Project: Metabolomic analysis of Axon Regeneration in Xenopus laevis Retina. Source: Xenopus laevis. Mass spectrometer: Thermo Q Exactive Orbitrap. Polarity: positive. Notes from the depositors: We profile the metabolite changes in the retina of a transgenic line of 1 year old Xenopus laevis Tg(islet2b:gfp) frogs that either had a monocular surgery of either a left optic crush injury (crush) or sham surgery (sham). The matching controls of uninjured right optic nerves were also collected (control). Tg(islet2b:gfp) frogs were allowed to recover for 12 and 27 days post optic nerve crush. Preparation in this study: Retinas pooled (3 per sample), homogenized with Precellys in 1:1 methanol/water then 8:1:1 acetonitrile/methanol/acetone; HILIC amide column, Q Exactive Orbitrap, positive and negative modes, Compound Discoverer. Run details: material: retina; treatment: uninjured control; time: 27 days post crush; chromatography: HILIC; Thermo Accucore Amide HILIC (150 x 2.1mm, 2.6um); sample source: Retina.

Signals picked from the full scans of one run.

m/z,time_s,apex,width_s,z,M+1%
296.2940,849,3.3e5,4,1,23
118.1226,849,3.3e5,7,-,-
153.1383,849,2.7e5,4,-,-
346.3093,849,2.6e5,4,1,25
130.1588,849,2.6e5,7,-,-
193.1331,849,2.5e5,4,-,-
75.1003,849,2.5e5,3,-,-
270.2783,849,2.3e5,4,-,-
330.3147,849,2.3e5,4,-,-
119.1179,849,2.3e5,4,-,-
155.1442,849,2.2e5,4,-,-
576.4093,849,2.1e5,4,-,-
620.4354,849,2.1e5,4,-,-
312.2888,849,2.0e5,4,-,-
789.3155,849,2.0e5,4,-,-
139.1227,849,1.9e5,7,-,-
87.0921,849,1.8e5,3,-,-
118.0863,849,1.8e5,4,-,-
240.1799,849,1.7e5,6,-,-
141.1382,849,1.7e5,4,-,-
387.0860,849,1.6e5,6,-,-
203.1749,849,1.6e5,4,-,-
361.3646,849,1.6e5,4,-,-
342.1008,849,1.6e5,4,-,-
342.3357,849,1.6e5,4,-,-
553.3122,849,1.6e5,7,-,-
296.2423,849,1.5e5,4,-,-
318.2782,849,1.5e5,7,-,-
88.1125,852,1.2e6,3,-,-
337.1454,852,5.9e5,4,1,26
111.0918,852,5.7e5,4,1,6
215.1249,852,4.0e5,4,-,-
132.1017,852,3.9e5,4,-,-
331.2081,852,3.4e5,4,1,9
255.1560,852,2.8e5,4,-,-
305.3024,852,2.7e5,4,-,-
261.1301,852,2.6e5,4,-,-
305.1562,852,2.4e5,4,-,-
196.2056,852,2.3e5,4,-,-
286.3371,852,2.0e5,4,-,-
